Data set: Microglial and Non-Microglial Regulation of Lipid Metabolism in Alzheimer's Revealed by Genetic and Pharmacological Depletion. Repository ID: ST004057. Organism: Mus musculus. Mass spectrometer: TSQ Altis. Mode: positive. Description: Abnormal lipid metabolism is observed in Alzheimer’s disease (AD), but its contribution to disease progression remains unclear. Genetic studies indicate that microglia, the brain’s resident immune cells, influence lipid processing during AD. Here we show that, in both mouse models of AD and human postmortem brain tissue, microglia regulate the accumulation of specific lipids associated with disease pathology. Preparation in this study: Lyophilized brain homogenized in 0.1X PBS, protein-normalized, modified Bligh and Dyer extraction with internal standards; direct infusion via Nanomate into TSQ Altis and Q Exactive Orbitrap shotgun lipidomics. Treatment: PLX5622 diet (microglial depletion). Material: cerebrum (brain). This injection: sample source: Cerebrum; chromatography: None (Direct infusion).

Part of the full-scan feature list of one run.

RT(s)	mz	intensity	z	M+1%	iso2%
553	492.3	2.9e5	-	-	-
554	366.2	6.4e5	-	-	-
554	633.6	3.2e5	-	-	-
554	974.6	3.1e5	-	-	-
554	449.2	3.0e5	-	-	-
556	937.7	3.1e5	-	-	-
556	357.1	3.0e5	-	-	-
556	657.6	2.9e5	-	-	-
557	364.3	1.4e6	-	-	-
557	379.2	6.6e5	-	-	-
557	376.2	3.2e5	-	-	-
558	579.3	5.1e5	-	-	-
558	595.8	3.7e5	-	-	-
558	689.0	3.3e5	-	-	-
558	934.5	3.1e5	-	-	-
558	981.5	3.0e5	-	-	-
558	589.4	2.9e5	-	-	-
560	691.5	4.3e5	-	-	-
560	667.4	3.5e5	-	-	-
560	443.2	3.2e5	-	-	-
560	920.6	2.9e5	-	-	-
561	355.2	5.4e5	-	-	-
561	837.7	5.1e5	-	-	-
561	409.2	4.1e5	-	-	-
561	654.0	3.7e5	-	-	-
561	988.5	3.4e5	-	-	-
561	882.9	3.1e5	-	-	-
561	882.2	2.9e5	-	-	-
562	828.3	6.6e5	-	-	-
562	621.1	3.9e5	-	-	-
562	868.3	3.9e5	-	-	-
562	924.6	3.6e5	1	91	-
562	353.1	3.3e5	-	-	-
562	932.6	3.2e5	-	-	-
562	627.3	3.2e5	-	-	-
562	688.3	3.2e5	-	-	-
564	351.2	1.2e6	-	-	-
564	750.7	8.2e5	-	-	-
564	453.2	5.0e5	-	-	-
564	389.1	3.4e5	-	-	-
564	962.7	2.9e5	-	-	-
565	425.2	8.6e5	-	-	-
565	689.3	3.7e5	-	-	-
565	395.1	3.5e5	-	-	-
565	936.6	3.3e5	-	-	-
565	469.2	3.2e5	-	-	-
565	613.3	2.9e5	-	-	-
567	899.4	5.2e5	-	-	-
567	375.1	4.6e5	-	-	-
567	645.5	4.4e5	-	-	-
567	417.2	3.8e5	-	-	-
567	941.7	3.7e5	1	84	-
567	718.5	3.5e5	-	-	-
567	690.2	3.0e5	-	-	-
569	377.2	2.6e6	-	-	-
569	868.8	4.9e5	-	-	-
569	716.4	3.5e5	-	-	-
569	407.2	3.4e5	-	-	-
569	858.1	3.4e5	-	-	-
569	566.1	3.2e5	-	-	-
570	491.3	4.6e5	-	-	-
570	479.3	4.3e5	-	-	-
570	478.3	3.3e5	-	-	-
570	687.2	3.1e5	-	-	-
570	598.3	2.9e5	-	-	-
571	461.2	6.9e5	-	-	-
571	603.5	4.3e5	-	-	-
571	893.6	3.8e5	-	-	-
571	910.5	3.4e5	-	-	-
571	435.2	3.2e5	-	-	-
573	898.6	6.1e5	-	-	-
573	405.2	5.2e5	-	-	-
573	896.3	4.6e5	-	-	-
573	383.1	3.5e5	-	-	-
573	661.3	3.0e5	-	-	-
574	393.2	9.8e5	-	-	-
574	730.3	6.1e5	-	-	-
574	892.1	2.9e5	-	-	-
574	595.7	2.9e5	-	-	-
575	629.2	3.1e5	-	-	-
577	985.6	3.2e5	-	-	-
579	913.8	6.6e5	-	-	-
579	868.4	4.2e5	-	-	-
579	667.3	3.3e5	-	-	-
579	689.3	3.0e5	-	-	-
580	621.4	3.8e5	-	-	-
580	908.5	3.3e5	-	-	-
582	421.2	1.9e6	-	-	-
582	822.6	9.0e5	-	-	-
582	824.2	4.1e5	-	-	-
582	890.7	3.9e5	-	-	-
582	962.6	3.6e5	1	79	-
582	948.0	3.5e5	-	-	-
582	934.5	3.4e5	1	89	-
582	387.1	3.4e5	-	-	-
582	602.2	3.2e5	-	-	-
582	460.3	3.2e5	-	-	-
582	457.2	3.0e5	-	-	-
582	413.2	3.0e5	-	-	-
583	465.2	1.1e6	-	-	-
583	731.6	6.4e5	-	-	-
583	899.6	6.1e5	-	-	-
583	884.7	4.5e5	-	-	-
583	433.2	4.2e5	-	-	-
583	361.2	4.1e5	-	-	-
583	886.2	3.0e5	-	-	-
583	974.2	2.9e5	-	-	-
583	638.4	2.9e5	-	-	-
584	882.6	4.6e5	-	-	-
584	894.6	3.6e5	-	-	-
584	893.3	3.2e5	-	-	-
584	678.2	2.9e5	-	-	-
584	954.2	2.9e5	1	80	-
586	566.4	4.5e5	-	-	-
586	403.2	3.9e5	-	-	-
586	954.6	3.2e5	1	81	-
586	546.4	3.1e5	-	-	-
586	471.2	2.9e5	-	-	-
587	481.2	3.9e5	-	-	-
587	565.3	3.1e5	-	-	-
587	911.1	2.9e5	-	-	-
588	350.2	5.4e6	-	-	-
588	710.5	1.1e6	-	-	-
588	467.2	4.0e5	-	-	-
588	719.6	3.8e5	-	-	-
588	898.1	3.7e5	-	-	-
588	689.0	3.6e5	-	-	-
588	945.6	3.4e5	-	-	-
588	381.1	3.1e5	-	-	-
588	420.2	2.9e5	-	-	-
590	397.2	7.2e5	-	-	-
590	369.2	5.8e5	-	-	-
590	864.4	5.1e5	-	-	-
590	437.2	4.7e5	1	43	-
590	687.6	3.8e5	-	-	-
590	439.2	3.6e5	-	-	-
590	367.2	3.6e5	-	-	-
590	627.4	3.4e5	1	63	-
590	368.2	3.3e5	-	-	-
591	363.2	4.4e6	-	-	-
591	746.4	1.3e6	-	-	-
591	688.3	3.2e5	-	-	-
592	748.8	6.0e5	-	-	-
592	870.4	4.4e5	-	-	-
592	559.4	3.0e5	-	-	-
592	950.6	3.0e5	-	-	-
593	451.1	5.2e5	-	-	-
593	593.2	3.8e5	-	-	-
593	942.3	2.9e5	-	-	-
593	924.5	2.9e5	-	-	-
595	373.1	5.1e5	-	-	-
595	477.2	3.6e5	-	-	-
595	902.4	3.5e5	-	-	-
595	489.3	3.3e5	-	-	-
595	488.2	3.3e5	-	-	-
595	563.3	3.2e5	-	-	-
595	933.7	3.0e5	-	-	-
596	750.3	8.4e5	-	-	-
596	459.3	7.6e5	-	-	-
596	868.6	4.9e5	-	-	-
596	926.6	3.9e5	-	-	-
596	884.2	3.4e5	-	-	-
596	969.0	3.1e5	-	-	-
596	970.4	3.0e5	-	-	-
597	599.3	5.1e5	-	-	-
597	359.2	4.6e5	-	-	-
597	545.3	3.6e5	-	-	-
597	930.6	3.1e5	-	-	-
597	971.5	3.0e5	-	-	-
597	984.1	2.9e5	-	-	-
597	690.1	2.9e5	-	-	-
599	362.2	4.1e5	-	-	-
599	615.3	3.9e5	1	63	-
599	892.6	3.7e5	-	-	-
599	895.5	3.7e5	-	-	-
600	378.2	5.6e5	-	-	-
600	487.3	4.9e5	-	-	-
600	463.2	4.3e5	-	-	-
600	866.7	4.0e5	-	-	-
600	941.6	3.3e5	-	-	-
600	922.5	3.3e5	-	-	-
600	603.2	3.2e5	-	-	-
600	541.1	3.2e5	-	-	-
600	486.3	3.1e5	-	-	-
600	609.2	3.0e5	-	-	-
601	749.8	4.8e5	-	-	-
601	896.5	4.5e5	-	-	-
601	912.7	4.3e5	-	-	-
601	909.9	3.3e5	-	-	-
601	943.7	3.0e5	-	-	-
601	931.4	3.0e5	-	-	-
722	918.6	3.6e5	-	-	-
722	728.1	3.5e5	-	-	-
723	913.7	7.3e5	-	-	-
723	869.9	3.8e5	-	-	-
723	953.0	3.0e5	-	-	-
723	957.7	2.9e5	-	-	-
724	874.6	3.7e5	-	-	-
724	601.6	3.3e5	-	-	-
725	748.9	7.1e5	-	-	-
